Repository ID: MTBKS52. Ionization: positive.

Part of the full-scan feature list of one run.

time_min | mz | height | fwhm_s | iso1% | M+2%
16.46 | 482.464 | 4.6e1 | 8 | - | -
16.46 | 587.520 | 4.3e1 | 4 | - | -
16.46 | 478.434 | 2.1e1 | 5 | - | -
16.47 | 512.519 | 7.8e1 | 12 | - | -
16.47 | 542.546 | 5.3e1 | 7 | - | -
16.47 | 673.646 | 4.9e1 | 4 | - | -
16.47 | 149.937 | 1.8e1 | 7 | - | -
16.48 | 688.673 | 7.7e1 | 6 | - | -
16.48 | 665.656 | 6.9e1 | 3 | - | -
16.48 | 563.536 | 6.6e1 | 8 | - | -
16.48 | 530.467 | 5.0e1 | 5 | - | -
16.49 | 647.621 | 8.6e1 | 5 | - | -
16.49 | 146.986 | 4.8e1 | 19 | - | -
16.49 | 544.469 | 4.4e1 | 3 | - | -
16.49 | 435.338 | 1.5e1 | 3 | - | -
16.50 | 630.604 | 1.1e2 | 12 | - | -
16.50 | 554.561 | 1.1e2 | 4 | - | -
16.50 | 506.468 | 4.6e1 | 3 | - | -
16.50 | 184.991 | 4.3e1 | 5 | - | -
16.50 | 697.645 | 3.6e1 | 6 | - | -
16.50 | 469.935 | 3.6e1 | 4 | - | -
16.51 | 690.688 | 7.8e1 | 14 | - | -
16.51 | 584.580 | 6.2e1 | 4 | - | -
16.51 | 338.340 | 4.5e1 | 6 | - | -
16.51 | 523.498 | 4.3e1 | 6 | - | -
16.51 | 391.309 | 1.5e1 | 5 | - | -
16.52 | 676.679 | 1.0e2 | 17 | - | -
16.52 | 577.552 | 9.1e1 | 5 | - | -
16.52 | 484.486 | 4.6e1 | 5 | - | -
16.52 | 566.898 | 4.2e1 | 5 | - | -
16.52 | 509.492 | 3.0e1 | 6 | - | -
16.52 | 341.268 | 2.3e1 | 6 | - | -
16.52 | 680.691 | 6.8e1 | 4 | - | -
16.52 | 600.548 | 6.8e1 | 7 | - | -
16.52 | 561.519 | 5.0e1 | 5 | - | -
16.52 | 112.016 | 3.6e1 | 6 | - | -
16.52 | 566.885 | 3.4e1 | 5 | - | -
16.52 | 136.026 | 3.1e1 | 4 | - | -
16.53 | 534.509 | 8.9e1 | 6 | - | -
16.53 | 686.657 | 6.5e1 | 4 | - | -
16.53 | 706.705 | 5.9e1 | 4 | - | -
16.53 | 506.478 | 4.8e1 | 5 | - | -
16.54 | 656.588 | 1.1e2 | 4 | - | -
16.54 | 672.650 | 7.5e1 | 8 | - | -
16.54 | 362.929 | 5.5e1 | 5 | - | -
16.54 | 682.605 | 3.9e1 | 4 | - | -
16.55 | 550.530 | 1.1e2 | 7 | - | -
16.55 | 666.687 | 8.7e1 | 3 | - | -
16.55 | 639.638 | 6.8e1 | 5 | - | -
16.55 | 327.255 | 1.7e1 | 6 | - | -
16.56 | 650.666 | 1.1e2 | 7 | - | -
16.56 | 548.527 | 9.6e1 | 5 | - | -
16.56 | 510.505 | 8.0e1 | 9 | - | -
16.56 | 631.601 | 7.1e1 | 6 | - | -
16.56 | 694.788 | 1.9e1 | 4 | - | -
16.57 | 607.595 | 1.1e2 | 13 | - | -
16.57 | 702.678 | 7.8e1 | 9 | - | -
16.57 | 265.968 | 6.8e1 | 7 | - | -
16.57 | 575.547 | 5.5e1 | 3 | - | -
16.57 | 482.468 | 4.4e1 | 5 | - | -
16.57 | 741.680 | 2.4e1 | 3 | - | -
16.57 | 591.566 | 8.0e1 | 11 | - | -
16.57 | 522.508 | 7.6e1 | 8 | - | -
16.57 | 615.566 | 6.1e1 | 7 | - | -
16.58 | 614.559 | 7.7e1 | 4 | - | -
16.58 | 733.701 | 4.2e1 | 6 | - | -
16.58 | 472.501 | 1.7e1 | 4 | - | -
16.59 | 602.573 | 1.0e2 | 2 | - | -
16.59 | 574.536 | 8.9e1 | 6 | - | -
16.59 | 586.546 | 6.0e1 | 4 | - | -
16.59 | 597.608 | 5.3e1 | 5 | - | -
16.59 | 762.805 | 2.2e1 | 5 | - | -
16.60 | 430.922 | 7.3e1 | 10 | - | -
16.60 | 525.530 | 4.5e1 | 4 | - | -
16.61 | 579.572 | 8.3e1 | 5 | - | -
16.61 | 637.656 | 6.9e1 | 3 | - | -
16.61 | 563.530 | 6.5e1 | 5 | - | -
16.61 | 670.616 | 6.2e1 | 7 | - | -
16.61 | 480.451 | 3.7e1 | 5 | - | -
16.61 | 511.520 | 3.2e1 | 4 | - | -
16.61 | 102.091 | 2.5e1 | 5 | - | -
16.62 | 576.547 | 1.2e2 | 7 | - | -
16.62 | 616.579 | 1.0e2 | 5 | - | -
16.62 | 617.584 | 7.9e1 | 3 | - | -
16.62 | 705.696 | 4.3e1 | 6 | - | -
16.62 | 143.965 | 1.6e1 | 5 | - | -
16.62 | 546.504 | 6.9e1 | 11 | - | -
16.62 | 615.545 | 5.9e1 | 6 | - | -
16.62 | 720.721 | 5.3e1 | 5 | - | -
16.62 | 407.330 | 2.8e1 | 4 | - | -
16.62 | 112.019 | 2.2e1 | 8 | - | -
16.63 | 595.600 | 1.1e2 | 5 | - | -
16.63 | 686.666 | 7.1e1 | 8 | - | -
16.63 | 654.681 | 4.7e1 | 5 | - | -
16.64 | 660.644 | 1.0e2 | 8 | - | -
16.64 | 689.673 | 6.3e1 | 5 | - | -
16.64 | 671.622 | 5.7e1 | 6 | - | -
16.64 | 523.509 | 3.8e1 | 6 | - | -
16.64 | 136.024 | 3.6e1 | 6 | - | -
16.64 | 401.946 | 2.7e1 | 7 | - | -
16.64 | 812.776 | 1.2e1 | 4 | - | -
16.65 | 430.928 | 9.3e1 | 7 | - | -
16.65 | 678.694 | 7.8e1 | 6 | - | -
16.65 | 510.507 | 6.6e1 | 4 | - | -
16.65 | 587.527 | 5.8e1 | 13 | - | -
16.65 | 171.153 | 1.6e1 | 3 | - | -
16.66 | 551.537 | 6.6e1 | 7 | - | -
16.67 | 111.021 | 4.9e1 | 6 | - | -
16.67 | 527.529 | 4.0e1 | 5 | - | -
16.68 | 646.637 | 1.1e2 | 2 | - | -
16.68 | 554.570 | 1.0e2 | 6 | - | -
16.68 | 158.969 | 8.4e1 | 5 | - | -
16.68 | 486.505 | 2.8e1 | 7 | - | -
16.68 | 785.755 | 1.9e1 | 4 | - | -
16.68 | 726.683 | 3.5e1 | 6 | - | -
16.68 | 742.717 | 2.8e1 | 4 | - | -
16.69 | 621.618 | 1.1e2 | 7 | - | -
16.69 | 520.492 | 6.8e1 | 19 | - | -
16.69 | 508.490 | 5.7e1 | 4 | - | -
16.69 | 544.468 | 3.2e1 | 5 | - | -
16.69 | 484.496 | 3.0e1 | 4 | - | -
16.70 | 581.586 | 9.0e1 | 16 | - | -
16.70 | 661.637 | 7.6e1 | 6 | - | -
16.70 | 115.089 | 6.0e1 | 11 | - | -
16.70 | 685.654 | 4.7e1 | 7 | - | -
16.70 | 558.516 | 4.2e1 | 5 | - | -
16.70 | 469.937 | 3.7e1 | 7 | - | -
16.70 | 468.455 | 2.8e1 | 4 | - | -
16.70 | 486.265 | 2.0e1 | 3 | - | -
16.71 | 519.470 | 4.0e1 | 5 | - | -
16.71 | 136.028 | 2.8e1 | 5 | - | -
16.72 | 650.646 | 1.0e2 | 5 | - | -
16.72 | 605.584 | 1.0e2 | 21 | - | -
16.72 | 614.583 | 7.4e1 | 4 | - | -
16.72 | 549.531 | 5.9e1 | 4 | - | -
16.72 | 673.908 | 1.9e1 | 4 | - | -
16.73 | 574.533 | 8.4e1 | 6 | - | -
16.73 | 647.620 | 8.0e1 | 5 | - | -
16.73 | 362.935 | 6.2e1 | 10 | - | -
16.73 | 768.713 | 2.5e1 | 6 | - | -
16.73 | 725.684 | 2.5e1 | 3 | - | -
16.73 | 527.424 | 1.6e1 | 4 | - | -
16.73 | 704.703 | 6.6e1 | 2 | - | -
16.73 | 518.467 | 5.1e1 | 4 | - | -
16.73 | 730.721 | 5.0e1 | 8 | - | -
16.73 | 506.478 | 4.8e1 | 7 | - | -
16.73 | 599.511 | 4.4e1 | 7 | - | -
16.74 | 524.520 | 1.1e2 | 2 | - | -
16.74 | 635.630 | 9.2e1 | 8 | - | -
16.74 | 700.662 | 6.8e1 | 5 | - | -
16.74 | 103.960 | 2.8e1 | 6 | - | -
16.75 | 630.594 | 1.1e2 | 13 | - | -
16.75 | 644.614 | 1.0e2 | 7 | - | -
16.75 | 645.601 | 7.5e1 | 3 | - | -
16.75 | 510.496 | 6.7e1 | 5 | - | -
16.75 | 470.471 | 2.7e1 | 5 | - | -
16.75 | 584.488 | 2.7e1 | 3 | - | -
16.75 | 838.864 | 1.7e1 | 5 | - | -
16.76 | 631.600 | 9.0e1 | 9 | - | -
16.76 | 561.527 | 5.2e1 | 3 | - | -
16.77 | 536.525 | 1.1e2 | 23 | - | -
16.77 | 678.693 | 9.8e1 | 4 | - | -
16.77 | 551.538 | 6.9e1 | 4 | - | -
16.77 | 559.506 | 4.7e1 | 4 | - | -
16.77 | 802.779 | 2.8e1 | 5 | - | -
16.77 | 597.489 | 2.1e1 | 3 | - | -
16.77 | 102.093 | 2.0e1 | 5 | - | -
16.78 | 639.651 | 5.3e1 | 5 | - | -
16.78 | 532.496 | 5.2e1 | 4 | - | -
16.78 | 498.496 | 4.1e1 | 6 | - | -
16.78 | 129.992 | 2.9e1 | 13 | - | -
16.78 | 355.293 | 2.8e1 | 4 | - | -
16.78 | 441.345 | 2.5e1 | 3 | - | -
16.79 | 144.988 | 8.1e1 | 23 | - | -
16.79 | 742.719 | 3.1e1 | 4 | - | -
16.79 | 457.323 | 2.3e1 | 5 | - | -
16.79 | 548.530 | 9.0e1 | 4 | - | -
16.79 | 514.523 | 3.4e1 | 4 | - | -
16.79 | 773.758 | 2.1e1 | 5 | - | -
16.80 | 672.649 | 1.0e2 | 5 | - | -
16.80 | 593.585 | 9.3e1 | 5 | - | -
16.80 | 629.579 | 7.2e1 | 6 | - | -
16.80 | 667.678 | 5.7e1 | 5 | - | -
16.81 | 602.572 | 1.1e2 | 5 | - | -
16.81 | 534.506 | 9.4e1 | 11 | - | -
16.81 | 406.337 | 8.3e1 | 6 | - | -
16.81 | 574.524 | 7.7e1 | 5 | - | -
16.81 | 600.558 | 6.6e1 | 6 | - | -
16.81 | 694.694 | 6.4e1 | 3 | - | -
16.81 | 587.535 | 6.1e1 | 12 | - | -
16.81 | 718.716 | 5.7e1 | 6 | - | -
16.81 | 558.510 | 5.0e1 | 7 | - | -
16.81 | 456.436 | 2.4e1 | 4 | - | -
16.81 | 786.749 | 2.3e1 | 7 | - | -
16.81 | 149.028 | 2.2e1 | 9 | - | -
16.82 | 524.518 | 9.6e1 | 13 | - | -
16.82 | 115.088 | 7.7e1 | 11 | - | -
16.82 | 575.407 | 2.8e1 | 5 | - | -
16.83 | 664.673 | 9.7e1 | 4 | - | -
16.83 | 702.689 | 6.2e1 | 4 | - | -
16.83 | 532.489 | 5.6e1 | 4 | - | -
16.83 | 531.435 | 5.2e1 | 5 | - | -
16.83 | 696.626 | 3.9e1 | 5 | - | -
16.83 | 680.772 | 2.9e1 | 4 | - | -
16.84 | 619.602 | 8.8e1 | 7 | - | -
16.84 | 645.612 | 8.2e1 | 7 | - | -
16.84 | 701.663 | 6.7e1 | 4 | - | -
16.84 | 643.586 | 6.5e1 | 4 | - | -
16.84 | 740.689 | 4.6e1 | 6 | - | -
16.84 | 764.707 | 2.0e1 | 4 | - | -
16.84 | 661.647 | 9.6e1 | 10 | - | -
16.84 | 609.616 | 9.4e1 | 8 | - | -
16.84 | 657.608 | 6.9e1 | 5 | - | -
16.84 | 586.540 | 6.9e1 | 6 | - | -
16.84 | 671.628 | 6.7e1 | 9 | - | -
16.84 | 687.640 | 6.7e1 | 5 | - | -
16.84 | 520.496 | 6.5e1 | 4 | - | -
16.85 | 581.577 | 9.0e1 | 6 | - | -
16.85 | 700.673 | 6.3e1 | 4 | - | -
16.86 | 588.554 | 9.6e1 | 9 | - | -
16.86 | 703.740 | 2.9e1 | 5 | - | -
16.87 | 644.605 | 1.1e2 | 7 | - | -
16.87 | 548.517 | 1.0e2 | 17 | - | -
16.87 | 530.846 | 2.1e1 | 4 | - | -
16.87 | 103.957 | 1.8e1 | 4 | - | -
16.88 | 690.688 | 9.6e1 | 9 | - | -
16.88 | 510.506 | 7.7e1 | 9 | - | -
16.89 | 672.641 | 8.9e1 | 7 | - | -
16.89 | 512.518 | 8.2e1 | 10 | - | -
16.89 | 675.654 | 8.1e1 | 8 | - | -
16.89 | 597.609 | 6.5e1 | 7 | - | -
16.89 | 556.571 | 6.3e1 | 5 | - | -
16.89 | 670.610 | 6.1e1 | 4 | - | -
16.89 | 438.398 | 2.0e1 | 5 | - | -
16.89 | 170.102 | 2.0e1 | 6 | - | -
16.89 | 136.020 | 1.8e1 | 3 | - | -
16.90 | 621.619 | 1.1e2 | 7 | - | -
16.90 | 674.664 | 1.1e2 | 9 | - | -
16.90 | 658.626 | 1.0e2 | 8 | - | -
16.90 | 623.624 | 9.9e1 | 9 | - | -
16.90 | 678.696 | 8.6e1 | 4 | - | -
16.90 | 637.630 | 8.2e1 | 8 | - | -
16.90 | 651.643 | 7.1e1 | 4 | - | -
16.90 | 714.672 | 5.7e1 | 5 | - | -
16.90 | 537.505 | 5.4e1 | 4 | - | -
16.90 | 498.909 | 4.6e1 | 11 | - | -
16.90 | 502.423 | 2.4e1 | 3 | - | -
16.90 | 602.566 | 1.1e2 | 4 | - | -
16.90 | 624.635 | 1.1e2 | 3 | - | -
16.90 | 633.601 | 1.0e2 | 4 | - | -
16.90 | 526.535 | 9.4e1 | 4 | - | -
16.90 | 716.700 | 7.0e1 | 10 | - | -
16.90 | 523.504 | 5.6e1 | 6 | - | -
16.90 | 147.937 | 2.8e1 | 6 | - | -
16.91 | 595.596 | 1.1e2 | 3 | - | -
16.91 | 605.586 | 1.1e2 | 4 | - | -
16.91 | 430.924 | 9.5e1 | 8 | - | -
16.91 | 574.537 | 8.7e1 | 5 | - | -
16.91 | 663.661 | 8.1e1 | 10 | - | -
16.91 | 615.556 | 6.8e1 | 5 | - | -
16.91 | 406.324 | 5.2e1 | 3 | - | -
16.91 | 355.281 | 2.1e1 | 5 | - | -
16.92 | 536.524 | 1.1e2 | 7 | - | -
16.92 | 647.620 | 9.3e1 | 9 | - | -
16.92 | 577.551 | 9.2e1 | 11 | - | -
16.92 | 692.695 | 9.1e1 | 7 | - | -
16.92 | 158.968 | 9.0e1 | 5 | - | -
16.92 | 702.680 | 7.4e1 | 5 | - | -
16.92 | 563.535 | 7.2e1 | 4 | - | -
16.92 | 725.696 | 4.0e1 | 5 | - | -
16.92 | 766.744 | 3.7e1 | 4 | - | -
16.92 | 722.622 | 3.4e1 | 4 | - | -
16.93 | 635.645 | 8.7e1 | 5 | - | -
16.93 | 700.661 | 7.1e1 | 6 | - | -
16.93 | 129.991 | 3.5e1 | 4 | - | -
16.93 | 517.435 | 2.6e1 | 6 | - | -
16.93 | 186.154 | 1.9e1 | 8 | - | -
16.94 | 579.578 | 8.2e1 | 2 | - | -
16.94 | 567.569 | 7.5e1 | 7 | - | -
16.95 | 430.917 | 9.9e1 | 5 | - | -
16.95 | 628.579 | 7.5e1 | 6 | - | -
16.95 | 533.493 | 3.6e1 | 4 | - | -
16.95 | 642.599 | 7.9e1 | 10 | - | -
16.95 | 520.493 | 6.4e1 | 3 | - | -
16.95 | 724.681 | 3.1e1 | 3 | - | -
16.96 | 278.216 | 5.5e1 | 3 | - | -
16.97 | 560.523 | 5.9e1 | 4 | - | -
16.98 | 701.671 | 3.7e1 | 4 | - | -
16.99 | 268.271 | 9.7e1 | 2 | - | -
16.99 | 340.032 | 5.0e1 | 4 | - | -
16.99 | 340.775 | 4.5e1 | 4 | - | -
16.99 | 431.323 | 4.4e1 | 4 | - | -
16.99 | 681.568 | 2.8e1 | 3 | - | -
17.00 | 240.239 | 8.6e1 | 3 | - | -
17.00 | 376.324 | 7.9e1 | 4 | - | -
17.00 | 392.317 | 7.8e1 | 4 | - | -
17.00 | 699.636 | 5.9e1 | 8 | - | -
17.00 | 193.163 | 5.8e1 | 3 | - | -
17.01 | 374.311 | 1.0e2 | 4 | - | -
17.01 | 282.285 | 7.2e1 | 4 | - | -
17.01 | 212.208 | 6.1e1 | 4 | - | -
17.01 | 339.655 | 5.6e1 | 3 | - | -
17.01 | 486.258 | 5.1e1 | 7 | - | -
17.01 | 686.451 | 4.9e1 | 4 | - | -
17.02 | 211.176 | 5.4e1 | 3 | - | -
17.05 | 640.587 | 8.9e1 | 4 | - | -
17.05 | 627.556 | 5.4e1 | 5 | - | -
17.05 | 399.313 | 4.6e1 | 4 | - | -
17.05 | 479.438 | 2.4e1 | 5 | - | -
17.06 | 686.654 | 1.0e2 | 6 | - | -
17.06 | 115.089 | 9.1e1 | 27 | - | -
17.06 | 520.492 | 8.1e1 | 13 | - | -
17.06 | 699.664 | 5.8e1 | 3 | - | -
17.06 | 466.437 | 3.1e1 | 4 | - | -
17.06 | 702.862 | 4.4e1 | 2 | - | -
17.07 | 534.507 | 1.0e2 | 6 | - | -
17.07 | 570.585 | 7.4e1 | 4 | - | -
17.07 | 566.905 | 7.2e1 | 4 | - | -
17.07 | 575.540 | 7.2e1 | 7 | - | -
17.07 | 741.689 | 4.0e1 | 5 | - | -
17.08 | 603.566 | 1.1e2 | 13 | - | -
17.08 | 702.673 | 8.7e1 | 8 | - | -
17.08 | 728.709 | 6.2e1 | 5 | - | -
17.08 | 494.477 | 5.7e1 | 6 | - | -
17.08 | 507.479 | 3.9e1 | 6 | - | -
17.08 | 529.505 | 2.4e1 | 4 | - | -
17.08 | 149.934 | 2.2e1 | 8 | - | -
17.09 | 265.971 | 9.3e1 | 11 | - | -
17.09 | 687.666 | 9.2e1 | 9 | - | -
17.09 | 611.603 | 9.0e1 | 3 | - | -
17.09 | 539.540 | 8.2e1 | 9 | - | -
17.09 | 547.501 | 7.0e1 | 5 | - | -
17.09 | 671.637 | 6.9e1 | 5 | - | -
17.09 | 708.737 | 5.5e1 | 5 | - | -
17.09 | 466.451 | 3.3e1 | 4 | - | -
17.10 | 508.490 | 1.0e2 | 7 | - | -
17.10 | 522.512 | 1.0e2 | 11 | - | -
17.10 | 614.563 | 9.7e1 | 6 | - | -
17.10 | 492.458 | 5.9e1 | 4 | - | -
17.10 | 483.482 | 3.1e1 | 3 | - | -
17.11 | 617.592 | 1.1e2 | 8 | - | -
17.11 | 656.621 | 1.1e2 | 9 | - | -
17.11 | 597.587 | 1.0e2 | 5 | - | -
17.11 | 512.525 | 8.8e1 | 15 | - | -
17.11 | 693.684 | 7.6e1 | 8 | - | -
17.11 | 744.716 | 5.7e1 | 7 | - | -
17.11 | 724.682 | 5.2e1 | 6 | - | -
17.11 | 503.420 | 3.2e1 | 4 | - | -
17.12 | 525.519 | 8.2e1 | 7 | - | -
17.12 | 584.608 | 7.0e1 | 5 | - | -
17.12 | 484.482 | 4.9e1 | 5 | - | -
17.12 | 449.371 | 2.7e1 | 4 | - | -
17.12 | 647.623 | 1.1e2 | 4 | - | -
17.12 | 535.506 | 6.4e1 | 7 | - | -
17.12 | 748.747 | 5.4e1 | 5 | - | -
17.12 | 559.480 | 5.3e1 | 5 | - | -
17.13 | 629.582 | 8.6e1 | 13 | - | -
17.14 | 671.622 | 7.8e1 | 4 | - | -
17.14 | 406.331 | 6.6e1 | 4 | - | -
17.14 | 555.569 | 5.7e1 | 4 | - | -
17.14 | 482.465 | 5.0e1 | 4 | - | -
17.15 | 670.636 | 9.0e1 | 10 | - | -
17.15 | 654.617 | 7.9e1 | 4 | - | -
17.15 | 634.888 | 6.8e1 | 18 | - | -
17.15 | 746.742 | 5.1e1 | 5 | - | -
17.15 | 129.989 | 3.8e1 | 4 | - | -
17.16 | 714.704 | 6.9e1 | 3 | - | -
17.16 | 777.545 | 6.9e1 | 3 | - | -
17.16 | 838.853 | 6.0e1 | 6 | - | -
17.16 | 505.454 | 3.4e1 | 5 | - | -
17.16 | 490.453 | 2.3e1 | 4 | - | -
17.17 | 680.481 | 1.1e2 | 6 | - | -
17.17 | 682.642 | 8.3e1 | 5 | - | -
17.17 | 558.504 | 6.9e1 | 5 | - | -
17.17 | 509.492 | 4.8e1 | 7 | - | -
17.17 | 651.656 | 1.0e2 | 9 | - | -
17.17 | 600.551 | 9.1e1 | 9 | - | -
17.17 | 518.471 | 5.9e1 | 4 | - | -
17.17 | 504.450 | 4.3e1 | 5 | - | -
17.17 | 688.446 | 4.2e1 | 4 | - | -
17.18 | 665.675 | 9.2e1 | 4 | - | -
17.18 | 687.655 | 8.1e1 | 4 | - | -
17.18 | 641.580 | 7.8e1 | 5 | - | -
17.18 | 549.521 | 7.5e1 | 4 | - | -
17.18 | 705.723 | 5.4e1 | 7 | - | -
17.20 | 579.561 | 1.1e2 | 3 | - | -
17.20 | 560.517 | 1.1e2 | 14 | - | -
17.20 | 413.281 | 9.0e1 | 5 | - | -
17.20 | 706.709 | 8.2e1 | 4 | - | -
17.20 | 561.524 | 7.5e1 | 6 | - | -
17.20 | 587.533 | 7.4e1 | 5 | - | -
17.20 | 494.466 | 7.3e1 | 4 | - | -
17.20 | 605.908 | 4.7e1 | 4 | - | -
17.20 | 146.989 | 3.4e1 | 2 | - | -
17.21 | 534.506 | 1.0e2 | 12 | - | -
17.21 | 657.605 | 8.8e1 | 5 | - | -
17.21 | 498.505 | 6.7e1 | 8 | - | -
17.21 | 558.518 | 6.6e1 | 7 | - | -
17.21 | 490.445 | 3.2e1 | 4 | - | -
17.21 | 527.417 | 2.4e1 | 6 | - | -
